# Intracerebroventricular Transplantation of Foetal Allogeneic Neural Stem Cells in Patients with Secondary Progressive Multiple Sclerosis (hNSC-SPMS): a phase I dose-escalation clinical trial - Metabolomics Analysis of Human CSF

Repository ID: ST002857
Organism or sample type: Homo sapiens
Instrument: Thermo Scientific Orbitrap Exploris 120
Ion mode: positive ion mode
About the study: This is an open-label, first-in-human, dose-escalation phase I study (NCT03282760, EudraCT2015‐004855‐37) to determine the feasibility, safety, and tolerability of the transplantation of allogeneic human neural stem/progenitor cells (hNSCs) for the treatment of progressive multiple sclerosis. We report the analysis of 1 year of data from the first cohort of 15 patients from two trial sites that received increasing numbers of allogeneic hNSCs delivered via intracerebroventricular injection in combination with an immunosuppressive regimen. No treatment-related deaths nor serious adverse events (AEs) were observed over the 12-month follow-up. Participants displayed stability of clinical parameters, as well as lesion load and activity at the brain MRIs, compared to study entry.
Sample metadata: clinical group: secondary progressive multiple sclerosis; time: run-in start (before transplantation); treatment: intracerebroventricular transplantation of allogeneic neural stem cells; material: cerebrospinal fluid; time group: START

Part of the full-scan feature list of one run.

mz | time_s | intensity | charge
172.9775 | 230 | 2.9e5 | -
185.9969 | 230 | 2.8e5 | -
150.9958 | 230 | 2.5e5 | -
140.9812 | 230 | 2.5e5 | -
128.9509 | 230 | 2.3e5 | -
127.9722 | 230 | 2.1e5 | -
177.9810 | 230 | 1.9e5 | -
249.5929 | 230 | 1.8e5 | -
407.3457 | 230 | 1.8e5 | -
150.9881 | 230 | 1.6e5 | -
129.5244 | 230 | 1.6e5 | -
610.1843 | 230 | 1.6e5 | -
103.0111 | 230 | 1.6e5 | -
521.1183 | 230 | 1.4e5 | -
105.5201 | 230 | 6.8e5 | -
114.9643 | 230 | 6.7e5 | -
447.1166 | 230 | 5.6e5 | 1
296.0380 | 230 | 5.5e5 | 2
213.9461 | 230 | 4.9e5 | -
125.9643 | 230 | 3.9e5 | -
98.0162 | 230 | 3.9e5 | -
300.0551 | 230 | 3.8e5 | -
168.9987 | 230 | 3.1e5 | -
161.4944 | 230 | 2.9e5 | -
121.9580 | 230 | 2.7e5 | -
164.9939 | 230 | 2.6e5 | -
556.1728 | 230 | 2.0e5 | -
69.9937 | 230 | 1.8e5 | -
611.1685 | 230 | 1.7e5 | -
788.6175 | 230 | 1.6e5 | -
155.9745 | 230 | 1.4e5 | -
157.0058 | 230 | 1.3e5 | -
196.9967 | 230 | 1.2e5 | -
251.9346 | 230 | 2.8e5 | -
129.9791 | 230 | 2.5e5 | -
300.9207 | 230 | 2.3e5 | -
160.9725 | 230 | 2.0e5 | -
360.3189 | 230 | 1.7e5 | -
279.9003 | 230 | 1.4e5 | -
153.9983 | 230 | 1.3e5 | -
373.1049 | 230 | 1.1e5 | -
152.0472 | 230 | 1.1e5 | -
197.0007 | 230 | 9.9e4 | -
117.5301 | 230 | 4.7e5 | -
105.0164 | 230 | 4.6e5 | -
96.9609 | 230 | 2.2e5 | -
96.0110 | 230 | 2.0e5 | -
69.4952 | 230 | 2.0e5 | -
117.0258 | 230 | 1.9e5 | -
123.9549 | 230 | 1.8e5 | -
119.5148 | 230 | 1.7e5 | -
320.5681 | 230 | 1.5e5 | -
190.0714 | 230 | 1.5e5 | -
125.5296 | 231 | 4.8e5 | -
119.5154 | 231 | 2.6e5 | -
113.0295 | 231 | 2.3e5 | -
117.0262 | 231 | 2.3e5 | -
138.9802 | 231 | 1.4e5 | -
119.5174 | 231 | 1.3e5 | -
69.4935 | 231 | 1.0e5 | -
137.0375 | 231 | 5.0e5 | -
107.0200 | 231 | 4.5e5 | -
249.9390 | 231 | 3.1e5 | -
96.5150 | 231 | 2.3e5 | -
142.9669 | 231 | 1.6e5 | -
160.9643 | 231 | 1.3e5 | -
118.0165 | 231 | 1.3e5 | -
173.0301 | 231 | 4.5e5 | -
138.4800 | 231 | 4.1e5 | -
166.9907 | 231 | 2.9e5 | -
117.0243 | 231 | 2.2e5 | -
298.0820 | 231 | 1.5e5 | -
536.1659 | 231 | 1.5e5 | -
193.9990 | 231 | 1.2e5 | -
203.0856 | 231 | 1.1e5 | -
132.0037 | 231 | 2.4e5 | -
114.0215 | 231 | 1.7e5 | -
175.4801 | 231 | 1.5e5 | -
405.2387 | 231 | 1.4e5 | -
649.1243 | 231 | 1.2e5 | -
595.1376 | 231 | 1.2e5 | -
193.5040 | 232 | 2.1e5 | -
145.9544 | 232 | 1.0e5 | -
193.9890 | 232 | 2.5e5 | -
595.1557 | 232 | 1.8e5 | -
94.5469 | 232 | 1.7e5 | -
72.9373 | 232 | 1.4e5 | -
165.9941 | 232 | 1.1e5 | -
89.0028 | 232 | 1.2e5 | -
327.2531 | 233 | 1.4e5 | -
123.0405 | 233 | 1.4e5 | -
115.5221 | 233 | 1.3e5 | -
955.2634 | 233 | 4.4e5 | -
836.0453 | 233 | 2.1e5 | -
575.1056 | 233 | 1.5e5 | -
277.8601 | 233 | 1.4e5 | -
356.0697 | 233 | 1.2e5 | -
955.1209 | 233 | 3.0e5 | -
150.0142 | 233 | 3.0e5 | -
836.1704 | 233 | 1.8e5 | -
